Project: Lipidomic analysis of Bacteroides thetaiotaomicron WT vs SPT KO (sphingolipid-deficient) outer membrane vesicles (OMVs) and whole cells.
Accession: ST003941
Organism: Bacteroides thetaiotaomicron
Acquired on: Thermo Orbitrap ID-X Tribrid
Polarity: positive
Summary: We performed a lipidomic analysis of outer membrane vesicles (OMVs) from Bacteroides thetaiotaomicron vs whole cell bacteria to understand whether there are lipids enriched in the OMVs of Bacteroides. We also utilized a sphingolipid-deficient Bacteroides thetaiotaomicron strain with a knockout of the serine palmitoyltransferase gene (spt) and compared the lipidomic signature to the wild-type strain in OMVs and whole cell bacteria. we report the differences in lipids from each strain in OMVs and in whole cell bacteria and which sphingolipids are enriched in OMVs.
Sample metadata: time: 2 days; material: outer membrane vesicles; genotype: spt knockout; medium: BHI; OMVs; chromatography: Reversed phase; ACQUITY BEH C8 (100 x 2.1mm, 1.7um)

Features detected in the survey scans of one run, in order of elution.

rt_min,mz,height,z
6.35,571.513,2.3e5,-
6.35,521.171,1.6e5,1
6.35,745.490,1.6e5,1
6.35,563.159,1.1e5,1
6.35,625.130,7.2e4,-
6.35,563.323,6.5e4,1
6.35,530.442,6.1e4,1
6.35,653.161,5.7e4,1
6.36,437.287,1.7e5,1
6.36,432.332,1.1e5,1
6.36,750.446,1.1e5,1
6.36,628.563,8.2e4,1
6.36,721.149,5.1e4,-
6.38,422.397,7.7e4,1
6.38,791.561,6.0e4,2
6.39,769.547,7.9e4,2
6.40,521.381,1.1e5,1
6.40,400.415,7.3e4,-
6.40,688.500,7.1e4,1
6.40,610.481,1.4e5,1
6.40,747.534,1.1e5,2
6.40,656.477,5.9e4,1
6.42,725.521,1.5e5,2
6.42,483.347,6.6e4,1
6.42,334.308,2.8e5,1
6.42,603.507,6.8e4,1
6.44,703.508,2.5e5,2
6.44,681.495,2.7e5,2
6.46,659.482,2.9e5,2
6.46,544.457,1.8e5,1
6.46,509.420,9.6e4,1
6.46,678.471,5.8e4,-
6.47,637.469,3.6e5,2
6.47,439.282,1.4e5,1
6.47,535.397,1.2e5,1
6.47,450.873,9.0e4,-
6.48,615.456,3.4e5,2
6.48,747.496,9.9e4,1
6.48,417.300,5.4e4,-
6.49,731.532,1.1e5,1
6.49,1136.861,5.2e4,-
6.50,593.443,3.5e5,2
6.50,425.410,1.7e5,1
6.50,838.498,1.3e5,1
6.50,431.244,1.7e5,-
6.51,571.429,3.3e5,2
6.51,1124.825,5.6e4,1
6.52,568.470,3.2e5,1
6.53,460.868,5.8e4,-
6.53,496.898,5.6e4,-
6.54,527.403,4.1e5,2
6.54,549.918,1.9e5,-
6.54,474.884,1.1e5,-
6.54,442.868,9.7e4,-
6.54,440.894,8.3e4,-
6.54,377.302,3.1e5,-
6.54,577.447,1.8e5,2
6.54,302.938,1.7e5,-
6.54,282.905,1.7e5,-
6.54,324.893,1.7e5,-
6.54,454.851,1.5e5,-
6.54,288.922,1.2e5,-
6.54,420.912,1.2e5,-
6.54,234.950,1.0e5,-
6.54,504.838,1.0e5,-
6.54,417.869,1.0e5,-
6.54,502.374,8.9e4,-
6.54,284.937,7.9e4,-
6.54,436.851,7.6e4,-
6.54,428.911,7.2e4,-
6.54,906.808,6.8e4,-
6.55,400.879,3.1e5,-
6.55,505.390,2.8e5,2
6.55,490.282,2.2e5,-
6.55,386.864,1.7e5,-
6.55,572.285,1.3e5,-
6.55,369.384,1.3e5,-
6.55,352.925,1.2e5,-
6.55,364.908,1.2e5,-
6.55,558.269,1.1e5,-
6.55,1036.771,1.0e5,1
6.55,396.395,9.5e4,-
6.55,518.854,9.4e4,-
6.55,324.952,9.4e4,-
6.55,681.996,8.9e4,-
6.55,485.857,8.4e4,-
6.55,614.814,8.2e4,-
6.55,246.206,7.9e4,-
6.55,265.253,7.7e4,-
6.55,237.164,6.9e4,-
6.55,552.843,6.9e4,-
6.55,248.966,6.7e4,-
6.55,536.854,6.6e4,-
6.55,425.215,6.6e4,-
6.55,586.841,6.6e4,-
6.55,452.395,6.1e4,-
6.55,707.534,6.1e4,-
6.55,434.927,6.1e4,-
6.55,512.416,6.0e4,-
6.55,405.300,5.6e4,-
6.56,436.310,3.8e5,1
6.56,296.295,3.7e5,1
6.56,339.357,2.9e5,-
6.56,254.248,2.8e5,-
6.56,468.867,2.7e5,-
6.56,240.232,2.3e5,-
6.56,482.882,2.2e5,-
6.56,414.895,1.8e5,-
6.56,406.896,1.7e5,-
6.56,508.348,1.6e5,-
6.56,544.457,1.5e5,-
6.56,566.268,1.5e5,-
6.56,992.745,1.4e5,1
6.56,478.839,1.4e5,-
6.56,948.719,1.4e5,-
6.56,594.241,1.1e5,-
6.56,488.900,1.1e5,-
6.56,378.924,1.1e5,-
6.56,634.255,9.6e4,-
6.56,340.287,9.5e4,-
6.56,434.882,9.4e4,-
6.56,462.850,7.9e4,-
6.56,496.421,7.5e4,-
6.56,380.897,7.4e4,-
6.56,693.517,7.3e4,-
6.56,484.856,7.2e4,-
6.56,251.237,7.2e4,-
6.56,374.880,6.7e4,-
6.56,432.895,6.7e4,-
6.56,510.855,6.7e4,-
6.56,714.636,6.6e4,-
6.56,476.865,6.4e4,-
6.56,412.864,6.1e4,-
6.56,410.851,5.2e4,-
6.56,282.279,4.0e5,1
6.56,332.892,2.2e5,-
6.56,504.297,1.8e5,-
6.56,226.217,1.7e5,-
6.56,483.377,1.5e5,2
6.56,318.876,1.5e5,-
6.56,752.563,1.2e5,2
6.56,552.252,1.2e5,-
6.56,392.881,9.8e4,-
6.56,526.253,8.1e4,-
6.56,546.826,6.7e4,-
6.56,590.426,5.6e4,-
6.56,522.839,5.2e4,-
6.57,467.352,1.5e5,-
6.57,304.285,6.9e4,-
6.57,509.420,6.6e4,-
6.58,507.344,3.7e5,-
6.58,844.679,1.2e5,1
6.58,460.868,6.5e4,-
6.58,904.693,1.2e5,1
6.58,461.364,8.9e4,-
6.59,360.338,9.1e4,-
6.59,551.428,5.6e4,1
6.60,860.667,1.2e5,1
6.60,774.384,7.0e4,1
6.60,425.410,6.9e4,-
6.60,330.699,6.0e4,-
6.60,425.215,5.2e4,-
6.61,706.397,1.4e5,1
6.61,712.414,1.3e5,1
6.61,465.336,7.9e4,1
6.61,729.404,6.2e4,-
6.61,475.270,5.4e4,-
6.61,816.641,1.4e5,1
6.61,382.679,5.6e4,-
6.62,624.496,5.2e4,-
6.63,271.227,7.7e4,-
6.63,772.615,1.5e5,1
6.63,1026.831,7.8e4,1
6.64,530.442,2.0e5,1
6.64,495.405,1.2e5,1
6.64,953.706,7.7e4,1
6.65,728.589,1.4e5,1
6.65,923.638,1.1e5,1
6.66,505.329,3.1e5,1
6.66,684.562,1.0e5,1
6.66,338.330,5.7e4,-
6.67,483.347,1.3e5,1
6.67,350.893,5.2e4,-
6.67,606.970,1.1e5,2
6.67,419.332,7.2e4,-
6.67,530.837,5.4e4,-
6.68,477.369,3.8e5,1
6.68,628.195,2.0e5,1
6.68,419.298,8.7e4,1
6.68,640.536,7.7e4,1
6.69,414.431,1.4e5,1
6.69,436.413,1.1e5,1
6.69,441.316,1.0e5,1
6.69,596.510,8.2e4,1
6.70,294.178,7.3e4,-
6.70,781.584,7.1e4,2
6.71,756.503,5.6e4,1
6.71,606.469,1.7e5,-
6.71,450.358,7.1e4,-
6.71,552.484,6.9e4,-
